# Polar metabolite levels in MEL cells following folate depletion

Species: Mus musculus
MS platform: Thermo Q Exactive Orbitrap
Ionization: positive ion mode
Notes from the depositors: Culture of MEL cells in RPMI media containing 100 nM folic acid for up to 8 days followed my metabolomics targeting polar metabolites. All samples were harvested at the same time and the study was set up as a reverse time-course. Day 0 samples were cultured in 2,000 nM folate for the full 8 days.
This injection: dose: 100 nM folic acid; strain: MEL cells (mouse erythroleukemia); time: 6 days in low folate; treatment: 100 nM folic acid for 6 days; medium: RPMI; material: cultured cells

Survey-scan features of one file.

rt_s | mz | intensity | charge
480 | 253.129 | 5.7e4 | -
481 | 366.132 | 6.6e5 | 1
481 | 257.026 | 1.8e5 | -
481 | 401.114 | 1.7e5 | 1
481 | 167.061 | 1.5e5 | -
481 | 371.113 | 1.1e5 | -
481 | 126.055 | 1.0e5 | -
481 | 380.148 | 8.7e4 | -
481 | 386.133 | 7.9e4 | -
481 | 177.087 | 7.3e4 | -
481 | 284.135 | 7.2e4 | -
481 | 277.089 | 5.3e4 | -
484 | 246.097 | 4.5e5 | 1
484 | 437.345 | 5.8e4 | -
486 | 385.128 | 6.5e5 | -
486 | 213.123 | 5.2e5 | 1
486 | 266.069 | 4.1e5 | -
486 | 89.035 | 2.8e5 | -
486 | 234.097 | 2.3e5 | -
486 | 255.008 | 9.6e4 | -
486 | 192.087 | 8.4e4 | -
486 | 143.040 | 7.8e4 | -
486 | 83.060 | 6.9e4 | -
486 | 274.187 | 6.3e4 | -
486 | 275.015 | 6.3e4 | -
486 | 145.985 | 6.2e4 | -
486 | 199.623 | 5.6e4 | -
488 | 198.089 | 4.8e5 | -
491 | 170.129 | 7.8e5 | -
491 | 249.108 | 1.3e5 | -
491 | 254.175 | 5.4e4 | -
493 | 252.144 | 1.0e5 | -
493 | 128.953 | 9.5e4 | -
493 | 355.233 | 7.7e4 | -
493 | 156.987 | 6.4e4 | -
495 | 172.067 | 5.0e5 | -
495 | 147.022 | 2.2e5 | -
495 | 230.006 | 2.0e5 | -
495 | 236.150 | 1.8e5 | -
495 | 357.213 | 1.6e5 | -
